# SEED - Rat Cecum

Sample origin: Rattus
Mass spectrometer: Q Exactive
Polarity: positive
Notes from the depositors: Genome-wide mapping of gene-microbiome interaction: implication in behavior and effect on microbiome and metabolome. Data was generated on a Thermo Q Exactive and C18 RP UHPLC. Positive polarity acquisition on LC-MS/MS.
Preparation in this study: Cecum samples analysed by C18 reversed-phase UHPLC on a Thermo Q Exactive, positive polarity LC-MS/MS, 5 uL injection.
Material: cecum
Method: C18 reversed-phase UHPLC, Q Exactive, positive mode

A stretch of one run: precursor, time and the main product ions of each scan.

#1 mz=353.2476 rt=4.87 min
strong (>30%): 335.2372 353.2501
medium (5-30%): 93.0698 95.0855 105.0702 107.0854 119.0858 131.0854 145.1008 157.1015 159.1171 171.1168 173.1322 197.1327 211.1485 225.1642
weak (<5%): 55.0548 81.0698 123.0803 133.1008 135.1163 143.0853 151.1114 155.0865 175.1121 183.1167 185.1327 187.1480 199.1478 209.1315 239.1791 241.1587 252.1871 295.2033 317.2253 336.2402

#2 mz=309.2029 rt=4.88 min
strong (>30%): 309.2023
medium (5-30%): 85.0792 190.9590 227.1075 257.1178 270.9650
weak (<5%): 52.9601

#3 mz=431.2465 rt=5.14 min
strong (>30%): 413.2372
medium (5-30%): 53.0507 61.9151 105.0439 110.9693 142.9237 242.2801

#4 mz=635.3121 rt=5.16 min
strong (>30%): 349.1434
medium (5-30%): 224.0599 331.1342 338.1627 350.1457 367.1559 385.1467 456.2199 510.2290
weak (<5%): 119.0851 134.9303

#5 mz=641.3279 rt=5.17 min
strong (>30%): 212.0658 224.0655 337.1497
medium (5-30%): 58.0645 79.0604 315.1669 380.6942 403.0984 591.6898

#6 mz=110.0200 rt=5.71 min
strong (>30%): 87.0041
medium (5-30%): 67.0546 77.9989 96.0093
weak (<5%): 69.0452 72.9374 81.0700 86.0064 88.0042 90.9477

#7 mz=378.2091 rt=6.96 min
strong (>30%): 335.1665 337.1827 355.1928
medium (5-30%): 180.1035 256.8941 338.1854

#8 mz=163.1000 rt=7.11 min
strong (>30%): 72.9374 113.9638 131.9738 163.0979
medium (5-30%): 100.0242 118.0354 140.9722
weak (<5%): 90.9480 105.0334 147.0919

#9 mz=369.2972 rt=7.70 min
strong (>30%): 369.2986
medium (5-30%): 123.8560 140.8616 170.1474 190.2322 208.1973 213.9998 366.7402

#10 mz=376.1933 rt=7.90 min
strong (>30%): 335.1668
medium (5-30%): 333.1499 336.1715
weak (<5%): 217.0981 221.9823 331.1343

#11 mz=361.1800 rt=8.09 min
strong (>30%): 361.1828
medium (5-30%): 55.9806 91.0546 310.9167 357.1567 359.1665
weak (<5%): 53.9682

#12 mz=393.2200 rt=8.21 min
strong (>30%): 309.1507 329.1773 347.1880
medium (5-30%): 307.1359 311.1668 327.1616 330.1809
weak (<5%): 64.9980 114.9156 128.9628 180.1883 192.0399

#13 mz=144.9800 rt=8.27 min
strong (>30%): 121.9661
medium (5-30%): 62.9294 103.9555 144.9819
weak (<5%): 120.9651 122.9695

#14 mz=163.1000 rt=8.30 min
strong (>30%): 113.9637 131.9742 163.0977
medium (5-30%): 72.9373 90.9475 105.0333 122.0711
weak (<5%): 71.9404 82.0653 102.9475 107.0855 109.0595 112.9670 120.9571 121.0758 123.0785 123.0917 135.0912 136.0871 146.0707 147.0902 158.8387

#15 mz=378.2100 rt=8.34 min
strong (>30%): 335.1660 337.1821 355.1927
medium (5-30%): 333.1522 336.1738 338.1853 356.1967
weak (<5%): 68.9615 72.9373 73.0696 90.9475 127.9935 148.9573 284.7956 353.1784 363.7190

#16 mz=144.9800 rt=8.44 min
strong (>30%): 121.9661
medium (5-30%): 62.9294 103.9555
weak (<5%): 144.9820

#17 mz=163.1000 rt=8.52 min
strong (>30%): 113.9636 163.0977
medium (5-30%): 72.9374 90.9477 105.0334 122.0711 131.9741
weak (<5%): 71.9296 81.0449 95.0599 121.0758 123.0916 136.0864 140.0822 146.0717 147.0920 159.8704

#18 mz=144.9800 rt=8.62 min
strong (>30%): 121.9661
medium (5-30%): 62.9294 103.9555
weak (<5%): 120.9649 122.9698 144.9821

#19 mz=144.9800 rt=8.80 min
strong (>30%): 121.9661
medium (5-30%): 62.9294 103.9554
weak (<5%): 80.9399 144.9819

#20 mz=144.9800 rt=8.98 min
strong (>30%): 121.9661
medium (5-30%): 62.9294 103.9555
weak (<5%): 120.9650 144.9821

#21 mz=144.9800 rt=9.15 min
strong (>30%): 121.9661
medium (5-30%): 62.9294 103.9555
weak (<5%): 80.9400 120.9649 144.9822

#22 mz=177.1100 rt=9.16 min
strong (>30%): 177.1138
medium (5-30%): 58.0655 75.9745 88.0215 94.0650 111.9685 119.0483 135.0557 135.0912 135.9269 136.0211 136.0869 153.9374
weak (<5%): 95.0500

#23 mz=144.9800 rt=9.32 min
strong (>30%): 121.9661
medium (5-30%): 62.9294 103.9556
weak (<5%): 120.9649 144.9824

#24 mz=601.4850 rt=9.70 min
strong (>30%): 214.9859 229.0013
medium (5-30%): 127.9864 197.0106 198.9911 213.0058 230.9806 232.9961 237.2231 247.0115 248.9927 362.2703
weak (<5%): 65.9456

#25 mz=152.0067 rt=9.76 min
strong (>30%): 88.0043 97.0094
medium (5-30%): 89.0021 98.0072 100.0136 111.0203 115.9641 133.9746 138.9805
weak (<5%): 68.0500 78.9991 106.0146 112.0182 135.0544 147.9007

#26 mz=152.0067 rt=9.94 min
strong (>30%): 88.0041 97.0093
medium (5-30%): 53.0014 85.9867 89.0021 100.0142 108.1160 111.0201 115.9642 133.9747

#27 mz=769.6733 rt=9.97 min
strong (>30%): 214.9865 229.0014
medium (5-30%): 69.0048 207.9968 213.0070 230.9805 232.9974 247.0126 416.4225 600.1182 748.2739

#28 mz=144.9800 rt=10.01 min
strong (>30%): 121.9661
medium (5-30%): 62.9295 103.9555 144.9816

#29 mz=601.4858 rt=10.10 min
strong (>30%): 214.9867 229.0013
medium (5-30%): 53.0486 182.1272 197.0113 213.0069 230.9815 232.9967 247.0113 283.0850 309.2346 337.0862 372.8171 386.2857 601.4897

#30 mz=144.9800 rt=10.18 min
strong (>30%): 121.9662
medium (5-30%): 62.9295 103.9555
weak (<5%): 120.9651 144.9823
